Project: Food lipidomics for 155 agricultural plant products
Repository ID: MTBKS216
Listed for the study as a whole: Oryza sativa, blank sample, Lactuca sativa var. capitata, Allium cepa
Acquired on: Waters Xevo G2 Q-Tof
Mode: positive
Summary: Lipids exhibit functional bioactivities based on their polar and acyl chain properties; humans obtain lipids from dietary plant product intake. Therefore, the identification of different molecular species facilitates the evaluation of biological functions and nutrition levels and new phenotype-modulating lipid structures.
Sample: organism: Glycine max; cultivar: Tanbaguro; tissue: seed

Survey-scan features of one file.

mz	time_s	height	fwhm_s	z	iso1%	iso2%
197.1156	808	6.1e2	3	-	-	-
197.1232	808	7.1e2	3	-	-	-
253.1778	808	6.1e2	5	-	-	-
311.1875	808	5.8e2	2	-	-	-
109.0663	809	7.0e2	2	-	-	-
223.1398	809	6.6e2	2	-	-	-
318.1930	809	6.1e2	5	-	-	-
187.0929	809	8.9e2	1	-	-	-
171.1051	809	7.8e2	3	-	-	-
185.1157	809	7.8e2	2	-	-	-
311.1356	809	7.7e2	2	-	-	-
262.1659	809	7.4e2	10	-	-	-
179.1083	809	6.8e2	9	-	-	-
267.1618	809	6.2e2	5	-	-	-
195.0988	809	5.6e2	3	-	-	-
244.1556	809	1.2e3	4	-	-	-
279.1597	809	6.1e2	9	-	-	-
260.1458	810	1.5e3	5	-	-	-
157.0873	810	1.2e3	2	-	-	-
111.0814	810	7.7e2	3	-	-	-
251.1300	810	6.5e2	3	-	-	-
199.1352	810	6.0e2	3	-	-	-
243.1198	810	5.4e2	2	-	-	-
195.1324	811	7.8e2	4	-	-	-
151.0985	811	7.8e2	2	-	-	-
130.1592	811	6.4e2	5	-	-	-
246.1690	811	1.1e3	3	-	-	-
288.1817	811	9.8e2	4	-	-	-
209.1220	811	8.5e2	4	-	-	-
257.1326	811	6.0e2	3	-	-	-
269.1441	811	5.9e2	3	-	-	-
182.1904	811	5.7e2	5	-	-	-
157.0808	811	1.3e3	1	-	-	-
271.1549	811	7.8e2	3	-	-	-
225.1129	811	1.1e3	6	-	-	-
189.1061	811	7.0e2	3	-	-	-
141.0927	812	9.9e2	13	-	-	-
283.0879	812	5.8e2	2	-	-	-
213.1485	812	1.0e3	2	-	-	-
115.0778	812	7.8e2	7	-	-	-
244.1474	812	6.9e2	3	-	-	-
193.1234	813	8.8e2	2	-	-	-
243.1223	813	6.3e2	4	-	-	-
137.0927	813	6.0e2	3	-	-	-
272.1493	813	5.9e2	2	-	-	-
256.1622	813	5.8e2	4	-	-	-
187.0991	813	5.8e2	9	-	-	-
241.1418	813	1.1e3	2	-	-	-
153.0918	813	7.9e2	4	-	-	-
239.1275	813	7.2e2	4	-	-	-
185.0809	813	7.0e2	3	-	-	-
171.1517	813	9.4e2	8	-	-	-
211.0938	813	7.2e2	3	-	-	-
239.1626	813	6.1e2	6	-	-	-
105.9549	813	5.8e2	15	-	-	-
228.1967	813	1.0e3	7	-	-	-
255.1217	813	9.3e2	2	-	-	-
113.0619	813	5.9e2	2	-	-	-
181.1236	813	5.7e2	3	-	-	-
201.1095	814	1.9e3	2	-	-	-
255.1606	814	1.5e3	5	-	-	-
197.1168	814	1.2e3	5	-	-	-
155.1074	814	1.1e3	4	-	-	-
185.1184	814	8.8e2	5	-	-	-
255.1949	814	6.0e2	3	-	-	-
251.1646	814	5.4e2	3	-	-	-
253.1455	814	9.0e2	4	-	-	-
171.1005	814	7.6e2	2	-	-	-
288.1798	814	6.9e2	3	-	-	-
165.0924	814	6.5e2	4	-	-	-
137.0979	814	5.9e2	5	-	-	-
201.1149	814	8.6e2	4	-	-	-
230.1368	814	6.3e2	1	-	-	-
239.1265	815	7.5e2	2	-	-	-
318.1896	815	5.9e2	3	-	-	-
262.1645	815	1.0e3	3	-	-	-
279.1566	815	6.0e2	3	-	-	-
246.1353	815	5.9e2	2	-	-	-
213.1134	815	1.3e3	6	-	-	-
139.0761	815	9.2e2	7	-	-	-
227.1624	815	8.6e2	2	-	-	-
253.1525	815	1.0e3	2	-	-	-
225.1148	815	8.5e2	3	-	-	-
187.0964	815	7.0e2	2	-	-	-
269.1758	815	6.6e2	6	-	-	-
169.1232	815	6.3e2	2	-	-	-
251.1868	816	1.1e3	3	-	-	-
139.0725	816	7.9e2	2	-	-	-
195.1084	816	7.5e2	2	-	-	-
271.1590	816	7.5e2	5	-	-	-
269.1366	816	9.6e2	6	-	-	-
211.0952	816	8.2e2	2	-	-	-
391.2827	816	6.0e2	4	-	-	-
190.9586	817	1.4e3	19	-	-	-
188.9590	817	1.3e3	22	-	-	-
199.0994	817	7.8e2	4	-	-	-
318.1830	817	6.2e2	3	-	-	-
179.1064	817	6.2e2	2	-	-	-
304.1774	817	6.1e2	3	-	-	-
139.0497	817	1.1e3	6	-	-	-
272.1551	817	1.1e3	3	-	-	-
170.1220	817	1.0e3	2	-	-	-
141.0898	817	8.5e2	5	-	-	-
201.1133	817	8.1e2	4	-	-	-
115.0752	817	7.0e2	1	-	-	-
143.0737	817	5.7e2	2	-	-	-
228.1967	818	1.2e3	6	-	-	-
171.1027	818	1.1e3	7	-	-	-
185.1197	818	7.9e2	3	-	-	-
239.1300	818	7.8e2	1	-	-	-
274.1621	818	6.2e2	4	-	-	-
185.0793	818	6.2e2	2	-	-	-
260.1473	818	1.2e3	5	-	-	-
167.1081	818	9.6e2	9	-	-	-
267.1260	818	7.9e2	2	-	-	-
244.1568	818	7.7e2	2	-	-	-
251.1306	818	7.4e2	1	-	-	-
271.1540	818	1.1e3	3	-	-	-
246.1699	818	7.3e2	2	-	-	-
115.0769	818	8.4e2	1	-	-	-
193.1180	818	5.8e2	1	-	-	-
253.1398	819	9.8e2	3	-	-	-
179.1060	819	6.8e2	2	-	-	-
269.1710	819	6.7e2	2	-	-	-
151.0979	819	6.3e2	4	-	-	-
137.0924	819	6.1e2	3	-	-	-
181.1217	819	7.1e2	4	-	-	-
155.1073	819	1.1e3	13	-	-	-
155.0732	819	7.2e2	1	-	-	-
209.1190	819	9.8e2	1	-	-	-
193.1270	819	9.1e2	2	-	-	-
246.1711	819	8.7e2	3	-	-	-
127.0773	819	7.2e2	3	-	-	-
279.1590	820	9.9e2	2	-	-	-
253.1455	820	1.3e3	2	-	-	-
243.1223	820	8.6e2	1	-	-	-
139.0449	820	6.7e2	4	-	-	-
229.1112	820	6.0e2	3	-	-	-
119.0896	820	8.4e2	6	-	-	-
211.1314	820	1.8e3	4	1	14	-
274.1660	820	9.2e2	13	-	-	-
201.1172	820	7.7e2	2	-	-	-
251.1822	820	7.2e2	2	-	-	-
239.1267	821	9.1e2	3	-	-	-
304.1723	821	8.5e2	2	-	-	-
115.0759	821	8.1e2	3	-	-	-
300.1884	821	7.8e2	2	-	-	-
185.1194	821	8.6e2	8	-	-	-
262.1660	821	7.5e2	4	-	-	-
197.1542	821	7.0e2	1	-	-	-
195.1387	821	6.7e2	3	-	-	-
171.1485	822	1.2e3	3	-	-	-
272.1865	822	9.6e2	2	-	-	-
182.1919	822	5.7e2	3	-	-	-
123.0812	822	1.2e3	29	-	-	-
230.1368	822	5.6e2	3	-	-	-
211.1339	822	2.0e3	6	-	-	-
253.1433	822	1.2e3	9	-	-	-
185.1135	822	7.0e2	2	-	-	-
257.1354	822	6.3e2	4	-	-	-
183.1027	823	1.9e3	51	1	19	-
258.1282	823	1.2e3	1	-	-	-
234.1379	823	7.1e2	2	-	-	-
179.1072	823	5.8e2	2	-	-	-
170.1290	823	1.6e3	23	-	-	-
209.1156	823	8.8e2	4	-	-	-
295.1902	823	6.0e2	1	-	-	-
129.1015	823	1.2e3	5	-	-	-
267.1565	823	1.2e3	5	-	-	-
302.1992	823	7.9e2	1	-	-	-
211.0971	823	7.3e2	5	-	-	-
193.1163	823	6.1e2	2	-	-	-
197.1183	823	1.1e3	9	-	-	-
213.1111	824	1.5e3	4	-	-	-
256.1692	824	6.2e2	2	-	-	-
302.1948	824	6.0e2	2	-	-	-
181.1192	824	7.7e2	2	-	-	-
197.1536	824	9.7e2	2	-	-	-
267.1520	824	7.7e2	2	-	-	-
113.0594	824	7.3e2	3	-	-	-
137.0960	824	6.8e2	4	-	-	-
271.1547	824	6.7e2	7	-	-	-
170.0941	824	6.1e2	3	-	-	-
105.9520	825	5.5e2	3	-	-	-
391.2815	825	7.3e2	3	-	-	-
262.1592	825	5.9e2	2	-	-	-
260.1500	825	1.2e3	15	-	-	-
253.1760	825	8.5e2	3	-	-	-
318.1923	825	8.1e2	3	-	-	-
155.1109	825	6.1e2	2	-	-	-
111.0813	825	5.4e2	4	-	-	-
139.0486	826	1.1e3	1	-	-	-
195.1010	826	9.3e2	5	-	-	-
244.1548	826	9.3e2	2	-	-	-
225.1516	826	6.7e2	3	-	-	-
185.0810	826	1.0e3	2	-	-	-
285.1657	826	7.4e2	2	-	-	-
193.1222	826	7.3e2	3	-	-	-
272.1548	826	7.2e2	2	-	-	-
145.9845	826	5.8e2	2	-	-	-
241.1444	826	8.1e2	14	-	-	-
195.1197	826	6.5e2	2	-	-	-
101.0595	826	5.5e2	4	-	-	-
169.0914	826	1.4e3	2	-	-	-
257.1427	826	6.2e2	1	-	-	-
183.1382	826	6.1e2	3	-	-	-
169.1223	826	6.0e2	4	-	-	-
225.1124	827	1.0e3	9	-	-	-
171.1517	827	9.4e2	3	-	-	-
253.1806	827	6.8e2	3	-	-	-
302.1986	827	6.3e2	3	-	-	-
188.9618	827	9.4e2	2	-	-	-
241.1077	827	6.0e2	5	-	-	-
156.1140	827	5.7e2	2	-	-	-
267.1213	827	1.0e3	3	-	-	-
153.0898	827	7.9e2	3	-	-	-
223.1651	827	7.5e2	2	-	-	-
215.1284	827	5.7e2	2	-	-	-
149.9335	827	1.4e3	4	-	-	-
304.1787	827	7.9e2	4	1	28	-
183.1032	828	1.8e3	4	-	-	-
187.0988	828	7.4e2	7	-	-	-
257.1367	828	6.9e2	2	-	-	-
193.1251	828	5.7e2	1	-	-	-
157.0870	828	1.2e3	18	-	-	-
255.1222	828	8.6e2	9	-	-	-
195.1398	828	6.3e2	3	-	-	-
251.1876	828	5.7e2	5	-	-	-
262.1678	828	1.5e3	3	-	-	-
171.1491	828	1.2e3	6	-	-	-
255.1601	828	1.1e3	8	-	-	-
271.1501	828	8.3e2	4	-	-	-
197.1507	829	7.0e2	3	-	-	-
228.1305	829	6.7e2	2	-	-	-
165.0838	829	6.3e2	2	-	-	-
181.0868	829	5.9e2	5	-	-	-
163.1318	829	5.6e2	3	-	-	-
183.1009	829	1.5e3	2	-	-	-
139.0445	829	8.8e2	3	-	-	-
149.0245	829	5.5e2	1	-	-	-
228.1957	829	1.5e3	6	-	-	-
243.1254	829	8.0e2	5	-	-	-
251.1850	829	6.6e2	1	-	-	-
239.1599	829	6.3e2	2	-	-	-
185.1191	830	1.2e3	5	-	-	-
288.1834	830	9.7e2	5	1	15	-
391.2837	830	7.5e2	2	-	-	-
145.9854	830	6.1e2	2	-	-	-
193.1197	830	5.9e2	2	-	-	-
213.1489	830	9.8e2	9	-	-	-
129.1039	830	8.2e2	2	-	-	-
139.0771	830	8.2e2	6	-	-	-
218.1399	830	5.7e2	10	-	-	-
230.1392	830	1.1e3	1	-	-	-
267.1565	830	1.1e3	2	-	-	-
201.1095	830	8.7e2	3	-	-	-
302.1949	830	6.8e2	5	-	-	-
113.0952	830	5.4e2	2	-	-	-
209.1186	830	1.1e3	6	-	-	-
190.9590	830	1.1e3	5	-	-	-
227.2012	830	1.0e3	2	-	-	-
279.1600	830	6.6e2	5	-	-	-
211.0957	831	7.1e2	2	-	-	-
274.1601	831	5.4e2	3	-	-	-
109.0631	831	9.9e2	1	-	-	-
115.0762	831	7.4e2	6	-	-	-
211.1006	831	7.9e2	2	-	-	-
187.0940	831	7.9e2	5	-	-	-
318.1929	831	7.3e2	3	-	-	-
251.1810	831	7.0e2	2	-	-	-
183.1413	831	5.6e2	2	-	-	-
267.1629	831	6.2e2	3	-	-	-
269.1375	832	8.3e2	2	-	-	-
137.0965	832	6.3e2	2	-	-	-
121.1011	832	5.6e2	6	-	-	-
256.1636	832	6.8e2	1	-	-	-
113.0606	832	6.1e2	2	-	-	-
171.1031	832	1.0e3	8	-	-	-
225.1148	832	9.3e2	3	-	-	-
197.1153	832	7.0e2	3	-	-	-
255.1629	832	1.2e3	4	-	-	-
244.1563	833	1.0e3	7	-	-	-
155.0735	833	6.9e2	6	-	-	-
251.1860	833	6.5e2	1	-	-	-
169.1274	833	5.5e2	6	-	-	-
246.1716	833	7.5e2	6	-	-	-
190.9578	833	1.3e3	8	-	-	-
241.1428	833	8.6e2	7	-	-	-
269.1401	833	7.9e2	3	-	-	-
239.1287	833	6.2e2	2	-	-	-
181.1259	833	5.5e2	1	-	-	-
211.1330	834	1.8e3	3	-	-	-
213.1133	834	1.4e3	13	-	-	-
195.1384	834	1.1e3	4	-	-	-
139.0502	834	9.2e2	6	-	-	-
253.1472	834	8.1e2	2	-	-	-
283.1596	834	6.5e2	4	-	-	-
129.1029	834	5.6e2	4	-	-	-
139.0762	834	1.0e3	3	-	-	-
223.1340	834	9.9e2	3	-	-	-
229.1048	834	6.5e2	2	-	-	-
215.1275	834	7.8e2	4	-	-	-
193.1394	834	7.0e2	2	-	-	-
204.1242	834	5.4e2	4	-	-	-
201.1130	834	1.3e3	13	-	-	-
271.1558	834	7.3e2	3	-	-	-
115.0805	834	5.6e2	2	-	-	-
188.9602	835	2.0e3	4	-	-	-
251.1292	835	8.3e2	6	-	-	-
193.1237	835	5.9e2	2	-	-	-
391.2891	835	5.4e2	5	-	-	-
211.1345	835	1.8e3	5	-	-	-
276.1425	835	7.4e2	2	-	-	-
272.1570	835	6.3e2	3	-	-	-
239.1626	835	5.8e2	3	-	-	-
288.1768	835	8.4e2	5	-	-	-
209.1171	835	9.7e2	4	-	-	-
251.1662	835	6.8e2	3	-	-	-
125.0960	835	6.5e2	1	-	-	-
318.1899	835	5.7e2	2	-	-	-
244.1585	836	7.6e2	1	-	-	-
260.1520	836	9.5e2	4	-	-	-
115.0737	836	5.8e2	6	-	-	-
267.1496	836	1.3e3	4	-	-	-
137.0957	836	6.1e2	5	-	-	-
119.0897	837	6.7e2	7	-	-	-
213.1501	837	7.5e2	3	-	-	-
271.1517	837	6.7e2	3	-	-	-
234.1320	837	5.9e2	3	-	-	-
153.0867	837	8.1e2	1	-	-	-
101.0621	837	7.2e2	2	-	-	-
185.0806	837	6.4e2	7	-	-	-
139.0551	837	5.4e2	3	-	-	-
262.1646	837	7.2e2	9	-	-	-
187.0921	838	1.0e3	2	-	-	-
251.1254	838	7.4e2	2	-	-	-
255.1986	838	6.5e2	12	-	-	-
188.9573	838	1.2e3	2	-	-	-
246.1671	838	8.2e2	3	-	-	-
269.1347	838	7.1e2	2	-	-	-
217.1069	839	8.2e2	2	-	-	-
316.1763	839	7.2e2	4	-	-	-
251.1695	839	6.7e2	3	-	-	-
195.1400	839	6.5e2	3	-	-	-
127.0726	839	6.6e2	2	-	-	-
244.1514	839	6.4e2	2	-	-	-
255.1613	839	1.3e3	2	-	-	-
229.1440	840	1.4e3	7	-	-	-
169.1211	840	8.3e2	2	-	-	-
318.1938	840	6.7e2	3	-	-	-
253.1381	840	5.4e2	1	-	-	-
170.1276	840	1.3e3	6	-	-	-
123.0795	840	1.1e3	5	-	-	-
288.1779	840	1.1e3	2	-	-	-
155.1055	840	9.7e2	2	-	-	-
391.2742	840	5.8e2	4	-	-	-
257.1374	840	5.4e2	2	-	-	-
239.1267	841	8.5e2	4	-	-	-
153.0918	841	7.5e2	6	-	-	-
111.0815	841	7.0e2	5	-	-	-
151.0972	841	6.0e2	7	-	-	-
171.1501	841	1.1e3	13	-	-	-
274.1630	841	8.0e2	5	-	-	-
267.1537	841	7.5e2	2	-	-	-
260.1497	841	9.7e2	3	-	-	-
245.1453	841	8.0e2	5	-	-	-
187.0939	841	6.7e2	4	-	-	-
181.0879	841	5.5e2	5	-	-	-
181.1241	841	5.5e2	6	-	-	-
211.0950	841	1.6e3	2	-	-	-
151.0730	841	9.2e2	2	-	-	-
231.1582	841	8.5e2	2	-	-	-
288.1824	841	7.5e2	4	-	-	-
271.1879	841	6.3e2	3	-	-	-
244.1578	842	8.8e2	2	-	-	-
225.1492	842	8.1e2	4	-	-	-
283.1547	842	7.3e2	1	-	-	-
297.1710	842	5.6e2	2	-	-	-
257.1398	842	9.8e2	1	-	-	-
255.1586	842	1.2e3	5	-	-	-
137.0978	842	7.5e2	3	-	-	-
241.1453	842	9.2e2	3	-	-	-
215.1314	842	6.3e2	5	-	-	-
260.1516	843	1.6e3	5	-	-	-
213.1127	843	1.6e3	9	-	-	-
267.1235	843	1.0e3	2	-	-	-
211.0991	843	7.7e2	5	-	-	-
223.1313	843	6.8e2	2	-	-	-
243.1188	843	5.7e2	1	-	-	-
257.1464	843	5.6e2	2	-	-	-
129.1019	843	1.0e3	2	-	-	-
251.1227	843	8.9e2	3	-	-	-
267.1528	843	7.1e2	2	-	-	-
213.1486	843	6.7e2	3	-	-	-
304.1750	843	6.3e2	6	-	-	-
201.1120	844	1.1e3	8	-	-	-
241.1410	844	8.0e2	2	-	-	-
215.1599	844	7.5e2	2	-	-	-
197.1576	844	5.9e2	4	-	-	-
269.1784	844	8.7e2	1	-	-	-
